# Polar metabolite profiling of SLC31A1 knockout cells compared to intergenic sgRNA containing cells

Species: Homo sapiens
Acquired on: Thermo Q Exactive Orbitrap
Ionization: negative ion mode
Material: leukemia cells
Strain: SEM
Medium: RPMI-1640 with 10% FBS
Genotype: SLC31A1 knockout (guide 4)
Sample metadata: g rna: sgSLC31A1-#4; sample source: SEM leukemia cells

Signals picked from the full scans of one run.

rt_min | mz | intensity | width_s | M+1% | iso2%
9.81 | 325.067 | 1.8e5 | 28 | - | -
9.81 | 397.099 | 1.8e5 | 35 | - | -
9.81 | 374.073 | 1.8e5 | 22 | - | -
9.82 | 173.009 | 1.3e6 | 13 | - | -
9.82 | 321.047 | 9.4e5 | 25 | - | -
9.82 | 175.025 | 8.5e5 | 18 | - | -
9.82 | 279.036 | 4.2e5 | 22 | - | -
9.82 | 497.095 | 4.1e5 | 11 | - | -
9.82 | 311.062 | 4.1e5 | 16 | - | -
9.82 | 154.027 | 2.5e5 | 13 | - | -
9.82 | 376.089 | 2.1e5 | 38 | - | -
9.82 | 336.074 | 2.1e5 | 9 | - | -
9.84 | 319.067 | 2.1e6 | 20 | 11 | -
9.84 | 347.062 | 2.0e6 | 17 | 16 | -
9.84 | 152.060 | 1.7e6 | 10 | - | -
9.84 | 162.041 | 8.3e5 | 11 | - | -
9.84 | 348.094 | 7.8e5 | 15 | - | -
9.84 | 361.078 | 6.9e5 | 17 | - | -
9.84 | 227.020 | 6.9e5 | 17 | - | -
9.84 | 315.081 | 6.6e5 | 11 | - | -
9.84 | 337.078 | 6.3e5 | 35 | - | -
9.84 | 78.959 | 6.3e5 | 14 | - | -
9.84 | 314.052 | 5.9e5 | 16 | - | -
9.84 | 329.112 | 5.9e5 | 8 | - | -
9.84 | 219.015 | 5.8e5 | 14 | - | -
9.84 | 267.014 | 5.7e5 | 21 | - | -
9.84 | 391.088 | 5.5e5 | 20 | - | -
9.84 | 301.057 | 4.9e5 | 74 | - | -
9.84 | 270.062 | 4.3e5 | 30 | - | -
9.84 | 122.985 | 3.9e5 | 11 | - | -
9.84 | 389.073 | 3.4e5 | 55 | - | -
9.84 | 147.043 | 3.4e5 | 9 | - | -
9.84 | 341.052 | 3.2e5 | 30 | - | -
9.84 | 152.012 | 3.0e5 | 14 | - | -
9.84 | 364.088 | 3.0e5 | 28 | - | -
9.84 | 347.044 | 2.6e5 | 9 | - | -
9.84 | 425.094 | 2.5e5 | 21 | - | -
9.84 | 310.057 | 2.1e5 | 33 | - | -
9.84 | 268.046 | 2.1e5 | 60 | - | -
9.84 | 360.094 | 1.9e5 | 11 | - | -
9.84 | 395.064 | 1.7e5 | 6 | - | -
9.84 | 340.068 | 1.7e5 | 24 | - | -
9.86 | 244.059 | 2.0e6 | 11 | - | -
9.86 | 102.056 | 1.6e6 | 10 | - | -
9.86 | 377.073 | 1.1e6 | 33 | 19 | -
9.86 | 192.051 | 9.8e5 | 13 | - | -
9.86 | 278.069 | 6.6e5 | 8 | 31 | -
9.86 | 351.057 | 5.2e5 | 17 | - | -
9.86 | 239.020 | 4.5e5 | 20 | - | -
9.86 | 378.104 | 4.1e5 | 16 | - | -
9.86 | 286.057 | 4.0e5 | 22 | - | -
9.86 | 337.041 | 3.9e5 | 25 | - | -
9.86 | 358.078 | 3.0e5 | 18 | - | -
9.86 | 168.043 | 2.6e5 | 13 | - | -
9.86 | 134.048 | 2.5e5 | 17 | - | -
9.86 | 176.056 | 2.4e5 | 15 | - | -
9.86 | 417.067 | 2.4e5 | 82 | - | -
9.86 | 158.046 | 2.3e5 | 13 | - | -
9.86 | 95.962 | 2.1e5 | 8 | - | -
9.86 | 135.035 | 2.0e5 | 29 | - | -
9.86 | 172.025 | 1.8e5 | 26 | - | -
9.86 | 416.083 | 1.8e5 | 6 | - | -
9.86 | 208.046 | 1.8e5 | 7 | - | -
9.86 | 222.034 | 1.7e5 | 8 | - | -
9.88 | 262.057 | 1.5e6 | 11 | - | -
9.88 | 292.067 | 7.3e5 | 11 | - | -
9.88 | 130.051 | 7.2e5 | 10 | - | -
9.88 | 308.079 | 5.9e5 | 8 | - | -
9.88 | 202.036 | 5.4e5 | 15 | - | -
9.88 | 351.074 | 3.9e5 | 9 | - | -
9.88 | 167.035 | 2.7e5 | 63 | - | -
9.88 | 198.059 | 2.0e5 | 10 | - | -
9.88 | 235.010 | 1.9e5 | 23 | - | -
9.88 | 303.082 | 1.9e5 | 6 | - | -
9.88 | 278.088 | 1.8e5 | 11 | - | -
9.90 | 273.025 | 1.4e6 | 23 | - | -
9.90 | 159.030 | 9.5e5 | 13 | - | -
9.90 | 115.040 | 3.9e5 | 16 | - | -
9.90 | 318.083 | 3.2e5 | 37 | - | -
9.90 | 306.064 | 2.9e5 | 10 | - | -
9.90 | 252.015 | 2.6e5 | 22 | - | -
9.90 | 449.093 | 2.4e5 | 37 | - | -
9.90 | 331.031 | 2.4e5 | 16 | - | -
9.90 | 361.041 | 1.9e5 | 18 | - | -
9.90 | 447.078 | 1.8e5 | 14 | - | -
9.90 | 125.007 | 1.6e5 | 11 | - | -
9.92 | 131.035 | 7.6e5 | 17 | - | -
9.92 | 326.110 | 3.1e5 | 22 | - | -
9.92 | 311.041 | 2.4e5 | 89 | - | -
9.92 | 369.047 | 2.1e5 | 63 | - | -
9.92 | 394.071 | 1.7e5 | 29 | - | -
9.94 | 234.062 | 1.3e6 | 22 | - | -
9.94 | 403.052 | 8.3e5 | 14 | - | -
9.94 | 223.046 | 7.4e5 | 13 | - | -
9.94 | 271.057 | 4.5e5 | 11 | - | -
9.94 | 437.093 | 2.6e5 | 58 | - | -
9.94 | 686.126 | 2.4e5 | 9 | - | -
9.94 | 212.056 | 2.1e5 | 28 | - | -
9.94 | 116.035 | 1.9e5 | 32 | - | -
9.94 | 199.170 | 1.6e5 | 17 | - | -
